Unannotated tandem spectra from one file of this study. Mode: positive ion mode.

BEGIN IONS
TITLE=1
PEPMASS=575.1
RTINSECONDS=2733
395.1 18
407.1 5
423.1 100
435.1 25
449.2 5
529.2 11
547.2 6
557.1 19
END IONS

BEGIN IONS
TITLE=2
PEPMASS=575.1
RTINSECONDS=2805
285.2 17
297.1 9
395.1 46
407.1 58
423.0 100
435.2 44
449.2 22
529.2 25
547.1 50
557.1 27
END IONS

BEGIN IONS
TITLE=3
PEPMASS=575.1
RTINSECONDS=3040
395.1 13
405.1 23
407.2 5
423.0 27
435.1 20
449.1 11
547.1 14
557.2 100
END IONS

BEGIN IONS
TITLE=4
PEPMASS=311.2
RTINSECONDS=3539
275.2 51
293.2 100
END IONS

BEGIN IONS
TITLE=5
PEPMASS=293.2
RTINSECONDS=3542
257.2 5
275.2 100
END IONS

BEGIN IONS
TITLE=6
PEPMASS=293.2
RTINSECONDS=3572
275.2 100
END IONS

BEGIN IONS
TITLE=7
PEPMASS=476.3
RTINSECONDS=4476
335.3 100
END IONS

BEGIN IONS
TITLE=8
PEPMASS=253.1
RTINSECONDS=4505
129.0 6
150.9 75
152.0 3
197.1 6
217.1 4
225.1 8
235.2 15
238.1 8
239.1 4
253.1 100
END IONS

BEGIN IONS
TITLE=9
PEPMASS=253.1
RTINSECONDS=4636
129.0 8
150.9 64
152.0 4
179.1 4
197.0 6
217.2 9
225.1 11
235.2 23
238.1 15
253.1 100
END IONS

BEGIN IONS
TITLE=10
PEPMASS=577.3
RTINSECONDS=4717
243.2 16
261.3 13
317.3 25
335.3 100
415.3 15
559.3 52
END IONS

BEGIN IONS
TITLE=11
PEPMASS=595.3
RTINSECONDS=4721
243.2 4
317.3 5
335.3 100
559.3 8
577.2 22
END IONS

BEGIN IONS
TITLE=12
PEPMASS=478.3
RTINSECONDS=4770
337.3 100
END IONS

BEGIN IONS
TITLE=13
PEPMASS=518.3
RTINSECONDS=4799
184.0 100
500.4 54
END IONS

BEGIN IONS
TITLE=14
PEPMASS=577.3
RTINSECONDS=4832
243.2 15
261.2 12
317.2 25
335.3 100
415.2 16
559.3 52
END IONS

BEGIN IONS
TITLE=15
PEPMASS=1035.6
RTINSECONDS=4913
500.3 38
518.4 100
532.4 7
621.3 9
END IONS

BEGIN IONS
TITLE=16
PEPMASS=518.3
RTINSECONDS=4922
184.1 34
500.3 100
END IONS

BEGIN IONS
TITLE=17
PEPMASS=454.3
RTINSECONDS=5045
313.3 100
END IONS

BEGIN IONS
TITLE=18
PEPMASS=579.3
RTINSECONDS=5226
184.0 21
338.4 5
562.4 100
END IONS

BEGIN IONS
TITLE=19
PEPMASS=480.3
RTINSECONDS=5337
339.4 70
419.2 6
462.2 100
END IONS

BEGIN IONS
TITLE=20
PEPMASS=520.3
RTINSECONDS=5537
184.1 31
502.4 100
END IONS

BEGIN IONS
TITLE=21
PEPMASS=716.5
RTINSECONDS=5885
574.7 17
575.5 100
END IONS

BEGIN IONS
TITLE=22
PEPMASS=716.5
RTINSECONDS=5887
574.7 13
575.5 100
END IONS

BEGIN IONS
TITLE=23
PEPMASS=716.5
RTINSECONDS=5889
574.7 13
575.5 100
END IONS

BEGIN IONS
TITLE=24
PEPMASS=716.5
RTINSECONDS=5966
575.5 100
END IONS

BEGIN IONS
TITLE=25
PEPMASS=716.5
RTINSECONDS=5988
575.5 100
END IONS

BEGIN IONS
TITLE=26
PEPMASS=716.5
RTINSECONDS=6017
575.5 100
END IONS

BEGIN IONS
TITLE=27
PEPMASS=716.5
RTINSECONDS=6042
574.9 7
575.5 100
END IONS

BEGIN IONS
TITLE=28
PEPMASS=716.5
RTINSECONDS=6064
575.5 100
END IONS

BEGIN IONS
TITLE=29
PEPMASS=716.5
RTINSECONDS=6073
575.5 56
576.5 100
END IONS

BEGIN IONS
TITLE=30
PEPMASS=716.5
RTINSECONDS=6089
575.5 100
END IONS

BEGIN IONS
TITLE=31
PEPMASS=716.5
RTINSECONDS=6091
575.5 100
END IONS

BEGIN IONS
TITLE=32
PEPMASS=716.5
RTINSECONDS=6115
575.5 100
END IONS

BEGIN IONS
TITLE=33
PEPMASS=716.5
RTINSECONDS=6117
575.5 100
END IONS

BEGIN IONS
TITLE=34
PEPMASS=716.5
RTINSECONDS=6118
575.5 100
END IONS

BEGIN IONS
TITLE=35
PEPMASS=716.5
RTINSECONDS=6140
575.5 100
END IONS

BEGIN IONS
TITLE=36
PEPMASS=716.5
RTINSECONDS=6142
575.5 100
END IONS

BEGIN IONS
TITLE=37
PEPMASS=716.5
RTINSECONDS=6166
575.5 100
END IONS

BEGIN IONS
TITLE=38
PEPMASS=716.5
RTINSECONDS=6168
575.5 100
END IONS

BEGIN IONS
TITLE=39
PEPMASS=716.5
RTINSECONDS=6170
575.5 100
END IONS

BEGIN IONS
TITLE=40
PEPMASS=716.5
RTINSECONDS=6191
575.5 100
END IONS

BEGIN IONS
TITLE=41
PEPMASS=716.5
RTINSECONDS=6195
575.5 100
END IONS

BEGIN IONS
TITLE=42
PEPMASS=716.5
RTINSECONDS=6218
575.5 100
END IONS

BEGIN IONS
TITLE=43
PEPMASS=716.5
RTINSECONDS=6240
575.5 100
END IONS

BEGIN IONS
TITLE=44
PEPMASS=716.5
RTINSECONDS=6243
575.5 100
END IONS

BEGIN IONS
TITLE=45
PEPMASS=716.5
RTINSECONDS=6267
575.5 100
END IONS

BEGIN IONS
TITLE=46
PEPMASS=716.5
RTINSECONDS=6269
575.5 100
END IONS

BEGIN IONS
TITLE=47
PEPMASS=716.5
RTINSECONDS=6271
575.5 100
END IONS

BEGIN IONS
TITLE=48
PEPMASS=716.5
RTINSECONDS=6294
575.5 100
END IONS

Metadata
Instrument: LTQ-FT
